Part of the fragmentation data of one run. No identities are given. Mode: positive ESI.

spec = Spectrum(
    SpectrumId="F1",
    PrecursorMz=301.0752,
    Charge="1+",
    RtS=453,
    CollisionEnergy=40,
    masses=[60.045,282.280,283.282],
    heights=[9999,6416,2162]
)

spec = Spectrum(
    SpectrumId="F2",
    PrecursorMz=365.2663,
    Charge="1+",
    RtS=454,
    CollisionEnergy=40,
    masses=[56.966,84.960,90.977,110.976,126.052,185.043,203.053,240.233,262.215,277.142,300.951,307.271,315.163,320.243,333.173,334.174,337.220,351.185,352.217,365.267],
    heights=[95,57,54,74,125,67,136,114,80,84,73,121,353,64,688,51,54,242,108,9999]
)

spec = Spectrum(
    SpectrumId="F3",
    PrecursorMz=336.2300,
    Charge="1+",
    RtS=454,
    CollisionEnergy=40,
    masses=[81.019,94.027,136.073,150.089,164.105,178.121,179.129,193.145,194.116,207.160,208.132,216.242,222.146,234.147,235.152,236.164,248.162,249.165,262.178,276.194,290.209,318.240],
    heights=[3592,1854,646,667,669,616,785,755,605,608,620,1451,759,8768,501,461,9999,627,3085,1671,1418,2456]
)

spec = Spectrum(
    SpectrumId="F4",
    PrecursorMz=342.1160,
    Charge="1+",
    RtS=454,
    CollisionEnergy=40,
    masses=[57.070,62.982,83.870,90.977,181.050,215.073,215.099,259.086,300.952,300.987,310.178,324.198,342.116],
    heights=[68,116,59,110,197,136,645,111,131,68,60,103,9999]
)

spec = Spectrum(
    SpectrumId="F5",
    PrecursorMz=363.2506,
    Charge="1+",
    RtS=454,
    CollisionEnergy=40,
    masses=[56.966,84.960,90.977,131.038,149.049,158.964,179.002,197.013,215.093,226.952,235.064,253.075,271.086,279.055,297.065,300.964,331.157,336.220,345.242,349.168,363.251],
    heights=[1186,379,7778,686,505,4204,376,633,685,3015,729,2113,597,1133,2756,312,318,1205,477,581,9999]
)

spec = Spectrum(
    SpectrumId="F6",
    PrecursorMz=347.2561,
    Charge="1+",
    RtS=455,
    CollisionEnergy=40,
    masses=[56.966,62.982,80.948,84.960,90.977,110.976,128.986,165.039,170.021,174.128,235.009,253.021,278.893,300.976,315.162,316.164,333.174,334.176,347.257],
    heights=[1794,431,1719,418,959,1780,1214,423,720,428,580,444,654,583,6293,603,9848,1338,9999]
)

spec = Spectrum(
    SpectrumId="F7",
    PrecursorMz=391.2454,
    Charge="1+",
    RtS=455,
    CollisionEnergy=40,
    masses=[149.024,215.807,215.832,300.974,321.227,391.246],
    heights=[120,218,64,57,60,9999]
)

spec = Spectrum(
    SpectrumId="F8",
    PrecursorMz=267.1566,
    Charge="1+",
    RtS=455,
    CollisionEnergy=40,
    masses=[57.071,62.982,67.055,69.071,75.096,81.071,84.960,95.086,98.984,103.986,104.107,105.070,107.049,116.986,136.062,267.157],
    heights=[68,73,85,89,66,81,95,86,232,62,106,74,93,78,147,9999]
)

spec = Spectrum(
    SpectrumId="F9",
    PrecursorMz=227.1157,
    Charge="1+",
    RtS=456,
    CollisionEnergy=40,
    masses=[90.977,158.964],
    heights=[9999,1800]
)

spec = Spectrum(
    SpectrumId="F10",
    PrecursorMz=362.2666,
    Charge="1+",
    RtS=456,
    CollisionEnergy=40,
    masses=[56.965,90.977,158.964,226.951,253.076,297.064,300.949,349.170,362.268],
    heights=[330,6005,3408,2464,471,610,249,269,9999]
)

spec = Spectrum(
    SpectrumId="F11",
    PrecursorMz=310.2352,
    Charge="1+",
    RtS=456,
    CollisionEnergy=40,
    masses=[55.055,57.071,67.055,69.070,79.055,81.070,83.086,84.960,91.058,93.070,95.086,97.065,97.102,109.101,121.102,135.117,142.939,149.133,157.143,225.042,275.276,279.176,279.234,300.946,300.986,310.236],
    heights=[132,73,134,133,65,164,92,68,58,58,128,64,114,69,55,72,178,66,51,95,62,180,118,127,80,9999]
)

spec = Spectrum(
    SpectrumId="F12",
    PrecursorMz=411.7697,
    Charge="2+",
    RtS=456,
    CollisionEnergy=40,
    masses=[67.055,69.071,71.074,81.070,86.097,95.086,97.065,97.102,107.086,109.065,109.101,125.000,163.015,184.074,198.967,217.690,319.194,320.197,321.210,337.205,338.208,339.220,340.224,351.219,502.328,503.332,504.344,505.346],
    heights=[864,1316,984,1165,7263,1264,3372,889,654,3324,718,2507,2821,1119,869,1399,9999,1814,5684,7995,1599,7884,1223,939,6558,1578,6886,1829]
)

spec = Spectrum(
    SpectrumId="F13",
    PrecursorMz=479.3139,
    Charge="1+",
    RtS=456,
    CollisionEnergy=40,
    masses=[51.025,64.978,71.073,80.948,86.097,87.100,90.977,125.000,204.156,297.170,297.334,300.975,461.289,479.313],
    heights=[138,162,142,124,659,173,166,234,164,153,138,716,452,9999]
)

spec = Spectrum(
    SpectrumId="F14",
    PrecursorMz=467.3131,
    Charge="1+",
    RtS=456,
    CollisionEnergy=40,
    masses=[51.922,64.978,67.055,90.977,124.957,194.937,213.955,213.987,214.027,214.064,262.923,300.950,329.185,330.912,388.277,435.215,435.354,453.364,467.315],
    heights=[321,1756,265,334,244,949,331,431,1568,510,1595,351,291,573,247,266,572,515,9999]
)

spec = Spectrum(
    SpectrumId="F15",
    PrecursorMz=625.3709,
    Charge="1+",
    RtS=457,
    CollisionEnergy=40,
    masses=[98.904,300.980,431.025,625.371],
    heights=[266,589,300,9999]
)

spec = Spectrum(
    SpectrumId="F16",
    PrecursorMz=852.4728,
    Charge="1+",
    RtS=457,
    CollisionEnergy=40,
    masses=[124.938,251.130,300.936,300.991,335.168,346.776,461.203,466.024,710.288,784.484,835.026],
    heights=[3513,1941,5063,3662,1716,2036,9999,1664,1708,7778,1816]
)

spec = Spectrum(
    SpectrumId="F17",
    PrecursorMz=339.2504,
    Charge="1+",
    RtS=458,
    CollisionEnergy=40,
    masses=[62.982,81.070,85.072,135.003,142.938,215.834,300.966,321.180,323.257,325.166,339.250],
    heights=[517,141,176,114,90,918,246,623,101,133,9999]
)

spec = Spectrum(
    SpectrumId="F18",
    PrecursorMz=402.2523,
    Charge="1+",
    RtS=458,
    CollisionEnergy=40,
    masses=[56.966,84.960,90.977,97.968,98.975,130.018,148.028,214.750,283.193,285.210,295.195,313.205,314.209,326.236,327.221,331.216,356.247,402.254],
    heights=[2248,357,710,569,408,676,549,947,795,303,1752,6528,480,577,481,1022,392,9999]
)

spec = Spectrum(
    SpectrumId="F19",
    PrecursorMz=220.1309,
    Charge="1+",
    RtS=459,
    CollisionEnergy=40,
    masses=[58.066,90.977,220.131],
    heights=[751,2488,9999]
)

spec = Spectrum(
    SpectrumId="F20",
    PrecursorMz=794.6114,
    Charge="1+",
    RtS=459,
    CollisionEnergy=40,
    masses=[81.071,88.955,104.080,162.027,300.953,378.209,457.234,458.233,466.945,484.325,581.035,668.149,794.613],
    heights=[133,127,112,116,381,211,234,219,134,389,124,121,9999]
)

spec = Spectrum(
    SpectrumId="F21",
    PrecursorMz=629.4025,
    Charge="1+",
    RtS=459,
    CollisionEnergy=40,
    masses=[69.931,233.919,300.957,434.016,629.401],
    heights=[389,396,926,415,9999]
)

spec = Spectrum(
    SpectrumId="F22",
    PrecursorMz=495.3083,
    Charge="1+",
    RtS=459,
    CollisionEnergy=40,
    masses=[55.032,55.035,62.982,67.042,71.086,90.977,184.073,207.175,240.158,300.978,359.155,359.214,495.305],
    heights=[319,541,259,193,227,445,240,221,227,1363,274,350,9999]
)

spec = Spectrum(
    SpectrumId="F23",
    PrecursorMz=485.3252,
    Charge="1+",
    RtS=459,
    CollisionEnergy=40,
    masses=[53.900,53.902,53.923,53.927,53.930,71.939,90.977,300.963,317.705,453.370,471.380],
    heights=[3161,1693,2008,5967,3991,1521,2391,6120,1561,9999,2987]
)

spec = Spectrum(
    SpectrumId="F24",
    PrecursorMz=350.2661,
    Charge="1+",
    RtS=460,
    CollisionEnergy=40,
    masses=[56.966,84.960,90.977,144.094,200.818,218.868,220.936,232.929,282.905,300.915,300.951,314.930,318.240,319.194,322.915,336.225,337.206],
    heights=[1039,736,9999,501,502,1148,1624,583,6332,1201,1216,588,2125,7273,913,1641,6989]
)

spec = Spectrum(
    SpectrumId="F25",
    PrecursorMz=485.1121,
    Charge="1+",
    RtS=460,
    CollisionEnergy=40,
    masses=[53.900,53.902,53.927,53.930,64.978,90.977,162.091,214.995,215.021,300.953,302.754,452.363,453.308,453.369,485.113],
    heights=[374,347,555,469,248,184,188,1300,900,562,209,291,257,1266,9999]
)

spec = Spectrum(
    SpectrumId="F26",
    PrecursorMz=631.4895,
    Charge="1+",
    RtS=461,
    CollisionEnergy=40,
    masses=[116.996,300.949,300.990,301.207,313.226,611.405,631.493],
    heights=[328,1319,591,316,342,317,9999]
)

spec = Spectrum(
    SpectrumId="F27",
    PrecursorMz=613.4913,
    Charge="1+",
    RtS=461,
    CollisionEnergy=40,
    masses=[56.910,92.059,147.959,298.732,300.922,300.970,318.240,383.216,613.483],
    heights=[2292,2612,2862,2660,2599,4435,9999,2993,4195]
)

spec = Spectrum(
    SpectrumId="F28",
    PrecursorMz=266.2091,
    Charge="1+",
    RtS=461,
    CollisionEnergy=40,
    masses=[55.034,67.055,81.070,83.086,84.960,145.850,266.209],
    heights=[76,78,85,73,85,74,9999]
)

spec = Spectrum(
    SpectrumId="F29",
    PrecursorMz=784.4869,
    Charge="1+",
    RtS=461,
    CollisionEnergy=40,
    masses=[86.097,124.938,125.000,184.073,461.204],
    heights=[2182,795,1808,9999,1683]
)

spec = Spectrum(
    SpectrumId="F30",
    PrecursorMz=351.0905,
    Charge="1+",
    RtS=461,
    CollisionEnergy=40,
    masses=[56.965,84.960,90.977,218.869,220.935,232.928,282.905,300.915,300.956,319.194,319.237,322.913,337.205,351.090],
    heights=[568,170,2127,235,306,124,1229,263,201,2895,152,126,2358,9999]
)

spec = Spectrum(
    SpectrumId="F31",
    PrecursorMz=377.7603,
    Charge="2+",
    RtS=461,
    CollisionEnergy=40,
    masses=[55.055,56.966,57.071,69.034,69.070,71.086,81.070,85.029,85.102,95.086,97.029,98.976,111.044,116.986,158.997,214.392,214.419,241.645,250.650,283.195,300.971,336.222,345.239,346.243,354.232,377.761,398.274,398.778],
    heights=[280,774,2389,259,255,1346,250,371,723,220,431,720,943,215,482,735,618,272,179,827,369,327,303,222,326,9999,363,177]
)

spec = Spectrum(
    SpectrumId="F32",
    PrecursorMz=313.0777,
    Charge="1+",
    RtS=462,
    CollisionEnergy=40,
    masses=[73.048,91.058,265.020,266.999,281.051,283.031,297.046,299.062,300.063],
    heights=[838,421,490,1983,1240,2362,561,9999,1351]
)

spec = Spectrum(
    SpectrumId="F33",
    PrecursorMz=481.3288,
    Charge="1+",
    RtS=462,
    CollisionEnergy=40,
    masses=[56.923,56.966,90.977,282.905,300.958,314.946,414.666,449.340,451.324,467.351,481.332],
    heights=[91,89,253,142,298,104,97,1286,186,179,9999]
)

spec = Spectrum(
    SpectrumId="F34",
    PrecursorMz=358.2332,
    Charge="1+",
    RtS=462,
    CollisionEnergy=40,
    masses=[62.983,70.066,73.047,77.969,78.977,87.977,90.977,91.058,93.934,172.071,190.081,202.083,204.098,220.936,288.007,289.928,300.963,313.205,324.229,341.317,358.237],
    heights=[5854,973,1201,6796,6103,1571,1540,814,488,922,619,568,1139,648,773,757,3176,944,1544,1367,9999]
)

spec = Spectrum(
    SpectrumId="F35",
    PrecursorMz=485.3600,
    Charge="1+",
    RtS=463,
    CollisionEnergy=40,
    masses=[53.900,53.923,53.927,53.930,64.978,79.018,300.970,453.369,470.180,471.383,485.365],
    heights=[103,70,297,178,148,77,470,458,73,146,9999]
)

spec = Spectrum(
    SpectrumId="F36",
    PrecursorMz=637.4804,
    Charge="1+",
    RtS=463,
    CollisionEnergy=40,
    masses=[81.070,102.053,215.834,300.967,357.242,370.412,398.173,449.066,480.261,637.481],
    heights=[146,85,1056,313,120,97,103,105,107,9999]
)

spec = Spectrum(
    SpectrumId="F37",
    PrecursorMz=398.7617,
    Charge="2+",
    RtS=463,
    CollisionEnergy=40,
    masses=[56.966,57.071,64.978,71.074,81.070,86.097,125.000,163.016,184.074,194.935,262.923,300.950,313.205,317.179,319.195,320.198,337.205,338.207,351.221,419.256,478.329,479.333,502.329],
    heights=[1511,731,1860,925,423,5019,1615,2025,718,1170,1766,894,1090,441,9999,1487,7557,1223,946,617,7920,1985,589]
)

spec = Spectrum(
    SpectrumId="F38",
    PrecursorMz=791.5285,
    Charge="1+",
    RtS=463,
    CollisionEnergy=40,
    masses=[300.949,511.290,710.145,791.528],
    heights=[1780,501,773,9999]
)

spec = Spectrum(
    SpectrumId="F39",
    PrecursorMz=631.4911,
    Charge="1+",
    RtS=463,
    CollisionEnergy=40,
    masses=[152.849,168.161,204.776,213.914,300.948,300.990,585.537,631.493],
    heights=[296,246,291,4599,844,466,377,9999]
)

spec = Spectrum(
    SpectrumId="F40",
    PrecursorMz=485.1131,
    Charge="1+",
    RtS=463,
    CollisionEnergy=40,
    masses=[53.900,53.902,53.927,53.930,216.997,217.022,300.962,452.362,453.368,471.379,485.113],
    heights=[398,332,826,501,1231,262,457,244,1327,299,9999]
)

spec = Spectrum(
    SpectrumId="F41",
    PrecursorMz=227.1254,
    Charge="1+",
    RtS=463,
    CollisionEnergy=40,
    masses=[90.977,158.964,227.122],
    heights=[9999,1888,1804]
)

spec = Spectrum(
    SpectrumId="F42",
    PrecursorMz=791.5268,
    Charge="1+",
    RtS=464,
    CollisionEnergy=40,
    masses=[90.095,124.034,147.974,300.943,300.991,500.176,535.288,791.529],
    heights=[366,341,363,619,799,399,679,9999]
)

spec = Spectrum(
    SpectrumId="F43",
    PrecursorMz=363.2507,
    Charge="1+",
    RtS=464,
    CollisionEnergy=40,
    masses=[84.960,90.977,158.964,165.052,226.952,300.979,318.221,336.223,363.250],
    heights=[131,3213,1874,353,1405,137,206,518,9999]
)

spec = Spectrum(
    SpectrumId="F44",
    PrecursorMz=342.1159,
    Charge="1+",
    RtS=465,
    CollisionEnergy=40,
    masses=[90.977,142.165,181.050,249.003,293.182,300.961,311.191,328.187,329.201,342.116],
    heights=[178,53,210,51,70,151,245,104,193,9999]
)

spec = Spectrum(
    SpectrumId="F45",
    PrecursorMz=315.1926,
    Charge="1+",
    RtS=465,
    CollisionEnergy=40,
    masses=[56.966,84.960,102.970,187.113,232.929,238.149,256.159,268.996,274.169,282.905,284.153,285.029,300.950,301.060,302.164,315.192],
    heights=[283,4458,269,199,239,262,2646,320,1553,307,4670,338,212,1455,2495,9999]
)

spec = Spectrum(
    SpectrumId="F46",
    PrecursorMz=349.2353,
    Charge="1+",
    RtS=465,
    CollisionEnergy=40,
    masses=[51.018,56.966,60.054,82.946,84.961,108.844,214.045,214.071,300.970,317.174,317.211,329.759,335.197,336.221,349.235],
    heights=[156,279,158,310,277,186,1276,1537,691,320,376,191,677,703,9999]
)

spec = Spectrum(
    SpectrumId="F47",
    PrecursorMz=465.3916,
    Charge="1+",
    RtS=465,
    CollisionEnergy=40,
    masses=[64.978,70.949,81.071,90.977,96.038,214.006,214.046,214.083,214.115,300.975,391.315,433.345,447.023,465.391],
    heights=[695,325,330,505,388,657,2405,693,410,579,409,2037,417,9999]
)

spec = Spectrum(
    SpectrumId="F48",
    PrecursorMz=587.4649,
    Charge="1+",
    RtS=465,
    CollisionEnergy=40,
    masses=[57.071,64.978,90.977,103.052,177.055,214.163,214.189,300.945,300.985,587.462],
    heights=[480,669,334,308,335,3776,1269,613,744,9999]
)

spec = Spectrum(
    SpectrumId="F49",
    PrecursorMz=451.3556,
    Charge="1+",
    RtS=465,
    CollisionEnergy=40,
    masses=[64.978,90.977,105.042,300.957,315.191,316.191,321.259,419.328,451.359],
    heights=[288,278,186,488,818,219,447,432,9999]
)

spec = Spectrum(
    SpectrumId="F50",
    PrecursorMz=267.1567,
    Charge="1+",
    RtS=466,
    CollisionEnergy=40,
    masses=[57.070,69.071,81.070,90.977,95.086,136.062,182.789,267.157],
    heights=[102,92,97,111,165,175,92,9999]
)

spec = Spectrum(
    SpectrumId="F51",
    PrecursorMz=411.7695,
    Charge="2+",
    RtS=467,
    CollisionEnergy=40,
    masses=[67.055,69.070,71.074,81.070,86.097,95.086,97.065,125.000,163.015,180.958,184.074,198.969,214.384,300.952,319.194,320.198,321.211,322.214,337.205,338.208,339.221,340.223,352.217,353.237,502.329,503.333,504.345,505.348],
    heights=[719,720,878,693,6951,956,622,2310,2792,741,845,665,2946,549,9999,1835,5376,985,6925,1277,7306,1169,580,566,6173,1618,6297,1825]
)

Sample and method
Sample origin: Triticum aestivum
MS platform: Thermo Q Exactive HF-X Orbitrap
This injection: method: positive polarity, C18; strain: Zhengmai 7698; extract: 80% methanol; material: grain; cultivar: ZM7698; sample source: wheat grains
Dataset: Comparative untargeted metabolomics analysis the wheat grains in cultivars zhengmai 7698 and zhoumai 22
